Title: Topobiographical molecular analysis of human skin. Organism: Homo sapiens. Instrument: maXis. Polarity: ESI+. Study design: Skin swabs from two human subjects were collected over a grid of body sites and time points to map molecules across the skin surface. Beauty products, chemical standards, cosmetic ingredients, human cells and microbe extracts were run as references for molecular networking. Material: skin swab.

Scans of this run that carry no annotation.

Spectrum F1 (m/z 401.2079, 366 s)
        mz    rel_int
---------------------
  399.3159          6
  383.7040          4
  354.1528          4
  343.1504          5
  308.0377          4
  299.1626          4
  273.1674          7
  270.1566          4
  255.1580          4
  230.1526          4
  202.1165          5
  201.1121         32
  183.0993          5
  175.1341          4
  171.1343          4
  164.0768         16
  163.0742        100
  149.0556          4
  147.0670          4
  111.0421          6
  106.0369          4
  105.0329         27

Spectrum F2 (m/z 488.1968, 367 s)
        mz    rel_int
---------------------
  458.1765          4
  457.1757         19
  439.1688          6
  385.1179          5
  361.0957          3
  318.1353          8
  317.1320        100
  275.0793         14
  257.0661         10
  226.0853          9
  177.0910         10
  163.0745          4
  123.0435          4
  105.0338          8

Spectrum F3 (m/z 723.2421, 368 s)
        mz    rel_int
---------------------
  383.1088         14
  382.1117         27
  381.1086        100

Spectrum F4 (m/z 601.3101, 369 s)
        mz    rel_int
---------------------
  583.3091          4
  529.2553          7
  455.2610          5
  429.7529          3
  402.2207          7
  401.2169         11
  366.1439          7
  365.1363         21
  261.1067          6
  258.8560          3
  202.1129         14
  201.1108        100
  183.1022          5
  165.0883          3
  147.0654          5
  137.0954          6
  129.0520         15
  112.0472          4
  111.0428         42
  105.0319          4
  101.0606         19
   94.0664          3

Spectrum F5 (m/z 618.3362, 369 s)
        mz    rel_int
---------------------
  604.3297          4
  603.3274          9
  602.3235         35
  601.3207        100
  600.4078          4
  457.3731          4
  456.3691          5
  438.3549         15
  273.1697          5
  255.1597          6
  202.1136          5
  201.1110         31
  183.0987          7
  129.0547         10
  126.0904          3
  112.0455          4
  111.0428         21
  101.0596          9

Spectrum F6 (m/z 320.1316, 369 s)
        mz    rel_int
---------------------
  309.1934         50
  282.2489         39
  281.2481        100
  279.2342         41
  263.2371         43
  245.2198         41
  239.0746         37
  226.1464         57
  225.1852         45
  223.1724         37
  207.1043         43
  201.1169         43
  189.1653         39
  181.1387         36
  149.0627         43
  147.1151         36
  147.0303         41
  139.1476         43
  137.1322         46
  125.1337         39
  112.9850         39
  107.0876         45

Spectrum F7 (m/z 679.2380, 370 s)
        mz    rel_int
---------------------
  366.1398         19
  365.1342        100
  338.1059         11
  337.2048          3
  337.1041         35

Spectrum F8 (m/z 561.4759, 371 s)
        mz    rel_int
---------------------
  559.3381         41
  542.3366         46
  508.4630         34
  384.3126         50
  328.2518         32
  321.2831         35
  318.1087         32
  255.2256         34
  234.1907         32
  173.1296         34
  149.0895         34
  147.1180         50
  139.1467         32
  131.0842         32
  128.0687         34
  127.0739         35
  123.0829         59
  121.0984         49
  109.1002        100
  107.0856         63
  105.0707         58
   95.0836         32

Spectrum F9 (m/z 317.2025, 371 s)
        mz    rel_int
---------------------
  317.2059        100
  297.1747          6
  273.1844          7
  263.2349         13
  257.1604          6
  245.2219         16
  207.1674          9
  181.1585          6
  179.1447          6
  177.0871         22
  151.1115          5
  150.0594          8
  149.1308          7
  149.0589         72
  147.1369          5
  133.1003         12
  120.0927          5
  112.1202          7
  111.1184          5
  105.0331         24
   97.0978          6
   93.0703          5

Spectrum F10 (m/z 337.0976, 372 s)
        mz    rel_int
---------------------
  335.1790          9
  335.1250        100
  321.3045         11
  321.1121         13
  320.2185         11
  319.2018         14
  319.1414         13
  318.2647         15
  317.2405         17
  312.0810         13
  293.0388         12
  287.1535         13
  270.1434         14
  259.1154         13
  258.1497         13
  257.2447         10
  217.0990         13
  193.1175         13
  181.1013         11
  143.1061         16
  107.0774         17

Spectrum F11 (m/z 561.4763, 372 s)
        mz    rel_int
---------------------
  559.3321         49
  552.2809         43
  543.4836         55
  419.3782         49
  384.3176         43
  361.2254         40
  335.3000         42
  323.1808         40
  307.2639         69
  293.2458        100
  261.1169         51
  241.1667         42
  236.1358         40
  227.1313         40
  161.0957         69
  157.1034         69
  138.1387         45
  123.0791         63
  121.0972         52
  109.1024         38
  105.0704         40
   95.0857         65

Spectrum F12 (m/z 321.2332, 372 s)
        mz    rel_int
---------------------
  321.2374        100
  306.1526         10
  303.2266         10
  296.6951          6
  281.2499          7
  263.2354         42
  245.2238         14
  239.1961          7
  205.1891          7
  197.1490          9
  193.1573         11
  181.1548          7
  179.1375          6
  166.1667          7
  165.1283          7
  155.1063          9
  147.1224          7
  134.1005          7
  133.1008          7
  125.1308          6
  111.1152          6
   97.1006          6

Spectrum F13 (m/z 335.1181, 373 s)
        mz    rel_int
---------------------
  333.3337         59
  333.1985         50
  332.3237        100
  328.6805         30
  317.1999         33
  297.0650         30
  295.2038         53
  295.1662         29
  218.1019         29
  217.0784         35
  195.0896         32
  187.1549         36
  151.0916         33
  151.0670         36
  150.0621         77
  149.0943         30
  149.0598         59
  147.1006         30
  139.0093         29
  125.1338         36
  109.1009         32
  105.0314         42

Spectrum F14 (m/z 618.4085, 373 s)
        mz    rel_int
---------------------
  601.4098          9
  600.4051         50
  458.3716          5
  457.3709          8
  456.3672         29
  440.3634          6
  439.3616         36
  438.3556        100
  420.3453         16
  409.3487          6
  408.3369          6
  378.1977          7
  377.1964         10
  365.1337          5
  337.1000          9
  321.2403         11
  156.0962          4
  149.0206          6
  138.0910         19
  121.1057          5
  120.0802          5
   94.0648         15

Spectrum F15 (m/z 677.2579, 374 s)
        mz    rel_int
---------------------
  367.2461          3
  366.1377         17
  365.1344        100
  338.1067          7
  337.1042         25

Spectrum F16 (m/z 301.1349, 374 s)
        mz    rel_int
---------------------
  285.2800         29
  282.1621         27
  263.2359         39
  258.2469         33
  257.2486         38
  246.2306         26
  245.0794         50
  229.1663         25
  193.0097         20
  179.1780         34
  178.0945         20
  177.0893        100
  175.0077         19
  169.0508         26
  161.1324         76
  151.1160         22
  147.1175         20
  141.0207         23
  131.1059         19
  113.0801         21
  109.1034         20
  105.0357         25

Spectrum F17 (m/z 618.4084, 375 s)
        mz    rel_int
---------------------
  615.2656          4
  601.4114         14
  600.4082         30
  457.3738          6
  456.3653         22
  439.3592         25
  438.3558        100
  420.3456          8
  408.3447          9
  365.1424          4
  339.1072          8
  338.1077         12
  337.2444          3
  337.1038         34
  321.2341          6
  317.2103          3
  301.1403          4
  156.1035          6
  139.0926          4
  138.0905         20
  107.0876          3
   94.0647          7

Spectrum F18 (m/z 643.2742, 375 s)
        mz    rel_int
---------------------
  641.4053          7
  640.4000          6
  367.2451         15
  366.1367         28
  365.1350        100

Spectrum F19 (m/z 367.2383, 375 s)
        mz    rel_int
---------------------
  365.1354        100

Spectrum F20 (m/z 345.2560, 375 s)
        mz    rel_int
---------------------
  326.3441          8
  302.1422          8
  165.0793          4
  164.0791         14
  163.0747        100
  147.0650          6
  129.0539         11
  111.0438          4
  106.0360          7
  105.0326         38

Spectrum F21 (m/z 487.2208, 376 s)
        mz    rel_int
---------------------
  485.3222         23
  480.2716         29
  466.3486         17
  453.3601         20
  453.3173         21
  445.1830         16
  394.2555         20
  327.2548         22
  315.2818         17
  313.2723        100
  313.1637         17
  311.1045         28
  195.1646         18
  188.1027         16
  187.0951         16
  161.0023         17
  143.1082         19
  127.0717         16
  122.1033         16
  117.0713         16
  109.1000         32
   97.0653         16

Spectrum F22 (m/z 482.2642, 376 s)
        mz    rel_int
---------------------
  447.3460         10
  439.3227          8
  313.2755         12
  295.2244          9
  278.1755          7
  275.1497         13
  257.2561          9
  257.1381         11
  221.1078          9
  181.0853          7
  177.0913         56
  171.0666          8
  163.0776          7
  153.0186          8
  144.1105         16
  143.1062        100
  141.1160         12
  131.0832          8
  121.0620          8
  115.0762          7
  111.0408          7
  105.0330          7

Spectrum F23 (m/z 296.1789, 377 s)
        mz    rel_int
---------------------
  282.1989         11
  281.0493         27
  279.2336         35
  279.0497         15
  277.2175         25
  275.2538         13
  257.2477         16
  205.0845         15
  205.0182         17
  195.1812         11
  177.0910         13
  161.1310         15
  151.1160         11
  150.0265         14
  149.0231        100
  147.1162         17
  136.1202         10
  123.1159         13
  121.1035         11
  107.0465         14
   99.0814         10
   93.0358         10

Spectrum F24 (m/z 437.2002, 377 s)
        mz    rel_int
---------------------
  409.1822         16
  353.1206         17
  316.1423         15
  315.0778         21
  307.1355        100
  301.1382         17
  298.1304         23
  298.0666         17
  297.0652         65
  279.1072         16
  279.0512         27
  271.0840         44
  261.0433         42
  253.0744         66
  241.0018         29
  235.0602         54
  222.9891         52
  205.0864         14
  204.9784         26
  204.0193         23
  195.0105         31
  149.0217         13

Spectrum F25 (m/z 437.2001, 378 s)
        mz    rel_int
---------------------
  435.2288         60
  435.1833         44
  418.2684         40
  353.1303         47
  308.1402         55
  307.1383         92
  303.2026         40
  297.0647        100
  280.0620         41
  279.0513         49
  271.0808         81
  269.1801         37
  262.2545         36
  261.0418         60
  253.0733         62
  241.1418         51
  222.9886         49
  204.9797         64
  195.0148         38
  177.0016         37
  131.0899         42
  125.1315         52

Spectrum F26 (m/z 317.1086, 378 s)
        mz    rel_int
---------------------
  307.1272         11
  301.1364         16
  297.1540         11
  297.0624         16
  279.2353          9
  261.0582         16
  260.1082         10
  251.0784         17
  249.1008         16
  247.0903         10
  223.0394         10
  214.0355         11
  186.0088         12
  178.0967         10
  177.0916         12
  155.1012         16
  151.0915         15
  149.0584        100
  127.1007         10
  123.1160          9
  113.0970          9
  105.0322         55

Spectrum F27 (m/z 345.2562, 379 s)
        mz    rel_int
---------------------
  327.1987          5
  303.1510          3
  302.1440          4
  255.1955         24
  201.1077          6
  165.0816          3
  164.0774         11
  163.0745        100
  147.0638          5
  135.0442          5
  130.0609          4
  129.0543         34
  127.1470          3
  111.0434         19
  106.0341          7
  105.0330         34
  101.0586          7

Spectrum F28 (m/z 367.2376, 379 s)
        mz    rel_int
---------------------
  365.3451          3
  365.1351        100
  243.1001          3

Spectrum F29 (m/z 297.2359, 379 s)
        mz    rel_int
---------------------
  280.2365         35
  279.2303         85
  278.2190         17
  277.2112         37
  261.2188         15
  257.2477         35
  205.1606         14
  195.1368         15
  181.1248         19
  177.0917         23
  170.1265         14
  169.1235        100
  155.1430         27
  153.1274         19
  149.1290         15
  135.1143         23
  125.0969         24
  123.1145         34
  109.1000         28
  107.0853         14
   96.0865         15
   95.0851         17

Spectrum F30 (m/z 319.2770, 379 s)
        mz    rel_int
---------------------
  317.2076        100
  305.2434         27
  305.0994         26
  302.0960         27
  300.6809         33
  281.0545         43
  280.1320         31
  279.1933         26
  275.0875         26
  265.2446         25
  257.1955         31
  251.0817         30
  237.0808         26
  233.1877         25
  222.1490         30
  178.0937         28
  171.1030         25
  157.1084         27
  149.0603         30
  120.0883         28
  119.0860         33
  105.0360         30
